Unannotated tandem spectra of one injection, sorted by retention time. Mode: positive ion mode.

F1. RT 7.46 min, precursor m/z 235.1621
86.0937   9999;
235.1628   4113;
57.0684   2477;
179.1012   1283

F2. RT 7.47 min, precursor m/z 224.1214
224.1210   9999;
93.0670   6533;
113.9602   6137;
159.9642   4001;
141.9542   3647;
165.0495   3405;
121.0611   2143;
79.0517   1922;
97.9658   1728;
91.0514   1579;
72.9348   1470;
58.0635   1324;
56.9407   1224;
131.9701   966;
155.9698   947;
60.0790   945;
119.0453   731;
200.9657   687;
177.9509   494;
105.0416   407;
182.9800   343;
118.9390   337

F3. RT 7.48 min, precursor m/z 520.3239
184.0676   9999;
104.1038   9345;
86.0937   4887;
520.3226   4821;
124.9962   3098;
60.0791   1692;
95.0823   757;
92.0734   752;
117.8527   671;
471.3457   654;
74.1071   577

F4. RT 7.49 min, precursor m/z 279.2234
219.0501   9999;
149.0187   8292;
81.0674   7909;
201.0402   7652;
67.0522   6721;
95.0826   6624;
279.2221   2350;
109.0976   2069;
173.0459   1294;
79.0517   1271;
137.1286   1006;
93.0670   949;
123.1129   934;
135.1123   767;
69.0677   737;
57.0684   658;
83.0829   571;
223.1612   556;
91.0514   518;
149.1277   496;
268.1602   452;
107.0818   433

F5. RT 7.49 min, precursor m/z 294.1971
221.1103   9999;
161.0911   4975;
57.0684   3813;
203.1007   3012;
165.0494   1782;
179.1009   1260;
175.1064   1158;
277.1710   770;
137.0556   456

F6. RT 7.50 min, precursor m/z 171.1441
171.1438   9999;
72.0422   9809;
89.0681   9560;
83.0830   2751;
55.0528   2036

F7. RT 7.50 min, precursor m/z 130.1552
130.1550   9999;
87.0014   6039;
88.1093   4172;
77.9964   1348;
74.0940   1208;
113.9601   1164;
57.0684   694;
96.0061   344;
74.0213   326

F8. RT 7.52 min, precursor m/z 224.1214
224.1211   9999;
113.9602   7328;
93.0670   7035;
159.9643   4475;
165.0495   3659;
141.9543   3498;
121.0611   2477;
79.0517   2138;
91.0513   1803;
72.9348   1644;
97.9659   1594;
56.9407   1521;
58.0636   1507;
131.9701   1296;
200.9660   1044;
155.9703   868;
60.0791   803;
119.0454   688;
95.0461   458;
90.9450   407;
182.9800   347

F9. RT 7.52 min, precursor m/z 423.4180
84.0781   9999;
423.4170   9276;
58.0635   5883;
123.1130   3903;
81.0674   1659;
57.0683   543;
284.2856   529;
350.3293   485;
406.3901   454

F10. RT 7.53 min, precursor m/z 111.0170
88.0015   9999;
97.0066   4863;
70.0629   2669;
87.0013   1121;
83.0574   571;
93.0417   475

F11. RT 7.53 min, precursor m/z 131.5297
88.0015   9999;
86.0937   8617;
97.0065   3750;
115.9603   1385;
78.9962   1004;
87.0011   611;
69.0677   510

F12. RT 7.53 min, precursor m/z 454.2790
313.2637   9999;
57.0683   2981;
71.0833   1826;
57.0320   1099;
85.0985   1014;
95.0827   929;
81.0672   715;
69.0677   549;
83.0829   534;
67.0522   499;
109.0979   480

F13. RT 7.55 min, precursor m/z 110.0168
87.0013   9999;
77.9962   2041;
69.0426   720;
96.0062   522

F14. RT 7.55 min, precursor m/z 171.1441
72.0422   9999;
89.0682   8700;
171.1438   8700;
83.0830   2790;
55.0528   2096

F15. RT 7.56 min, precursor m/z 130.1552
130.1551   9999;
87.0013   6332;
88.1093   5136;
113.9602   1640;
77.9963   1256;
74.0940   1114;
57.0684   951;
86.0036   382;
74.0214   372;
84.0781   321;
96.0063   269

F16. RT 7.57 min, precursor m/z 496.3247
184.0677   9999;
86.0937   2619;
124.9960   1769;
60.0791   499;
496.3231   408

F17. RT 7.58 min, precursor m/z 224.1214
224.1211   9999;
93.0670   7280;
113.9602   6850;
159.9642   4885;
141.9543   4089;
165.0495   3781;
121.0610   2364;
97.9657   2069;
79.0517   1943;
91.0514   1888;
72.9348   1612;
56.9407   1388;
131.9701   1210;
58.0635   1171;
155.9701   978;
200.9662   976;
60.0791   801;
119.0456   746;
177.9507   467;
182.9792   348;
74.9506   345;
90.9450   314

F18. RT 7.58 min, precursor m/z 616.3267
286.0596   9999;
98.9812   2524;
86.0573   1828;
62.0584   1826;
109.0251   1810;
243.0191   1589;
81.0310   1210;
268.0485   1052;
206.9999   1017;
225.0086   720;
142.0214   703;
164.9796   525;
338.8817   513;
58.0633   491;
69.0677   483;
85.9136   402

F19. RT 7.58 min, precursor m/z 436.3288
149.0915   9999;
373.2624   3125;
237.1771   1141;
167.1022   453

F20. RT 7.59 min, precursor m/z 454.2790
313.2639   9999;
57.0683   2671;
71.0833   1720;
62.0583   1492;
95.0827   956;
85.0985   754;
57.0320   734;
81.0673   681;
83.0830   658;
67.0523   555;
109.0980   506;
282.2712   500;
97.0982   444

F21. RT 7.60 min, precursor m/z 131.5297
88.0015   9999;
86.0937   6967;
97.0065   4790;
115.9604   1517;
78.9964   890;
87.0013   584;
116.9681   451;
69.0678   422

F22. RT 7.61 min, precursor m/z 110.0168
87.0013   9999;
77.9963   2780;
96.0062   742

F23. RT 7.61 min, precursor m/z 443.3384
165.0858   9999;
95.0823   2311;
81.0672   2270;
69.0678   2206;
149.0916   1780;
109.0980   1723;
205.1154   1150;
93.0669   864;
191.0995   785;
425.3261   760;
83.0827   701;
105.0665   671;
137.1280   656;
55.0528   626;
137.0923   599;
177.0858   591;
305.9308   579;
67.0523   566;
57.0682   531;
217.1144   474;
397.3129   466;
123.1131   460

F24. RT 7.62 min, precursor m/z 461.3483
165.0859   9999;
69.0679   2529;
95.0825   2469;
81.0672   2355;
425.3292   2113;
109.0978   1443;
205.1157   1385;
149.0914   1263;
67.0523   1153;
177.0852   1114;
191.1008   1061;
123.1132   933;
83.0829   801;
231.1305   786;
55.0528   721;
137.0914   670;
189.0848   644;
93.0667   629;
107.0826   627;
203.1377   537;
261.9902   536;
424.1729   510

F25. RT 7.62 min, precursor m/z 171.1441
72.0421   9999;
171.1438   9389;
89.0681   8691;
83.0829   3093;
55.0528   1922

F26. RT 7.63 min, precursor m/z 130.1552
130.1550   9999;
87.0013   5131;
88.1093   4641;
77.9963   1590;
74.0942   1400;
113.9601   1149;
57.0683   901;
96.0064   476;
74.0212   290;
84.0782   247;
86.0936   242;
72.0785   216

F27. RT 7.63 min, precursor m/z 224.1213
224.1210   9999;
113.9602   7240;
93.0670   6401;
159.9641   5009;
141.9541   4079;
165.0494   3928;
121.0610   2419;
79.0518   2081;
56.9407   1786;
97.9657   1742;
72.9348   1549;
58.0635   1426;
91.0514   1406;
131.9700   1406;
200.9657   1189;
155.9699   1159;
60.0791   951;
119.0453   784;
177.9506   684;
137.9601   502;
156.9775   468;
95.0462   437

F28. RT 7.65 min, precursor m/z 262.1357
262.1353   9999;
246.1045   1235;
247.1122   1096;
203.1243   478;
206.0747   403;
202.1171   401;
105.1039   321;
137.1385   319;
64.9269   319

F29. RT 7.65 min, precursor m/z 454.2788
313.2637   9999;
62.0583   2844;
57.0683   2385;
71.0834   1501;
282.2707   1009;
95.0827   888;
85.0985   876;
81.0674   765;
393.2273   687;
155.0056   682;
436.2672   630;
98.9812   611;
109.0978   509

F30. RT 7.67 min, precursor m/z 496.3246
104.1037   9999;
184.0676   8505;
86.0937   4751;
496.3236   3662;
124.9960   2812;
60.0791   1588;
478.3153   858;
57.0683   694;
299.2479   648;
71.0707   525;
71.0833   494;
95.0825   452;
98.9810   424

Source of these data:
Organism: Mus musculus
Instrument: Q Exactive
Title: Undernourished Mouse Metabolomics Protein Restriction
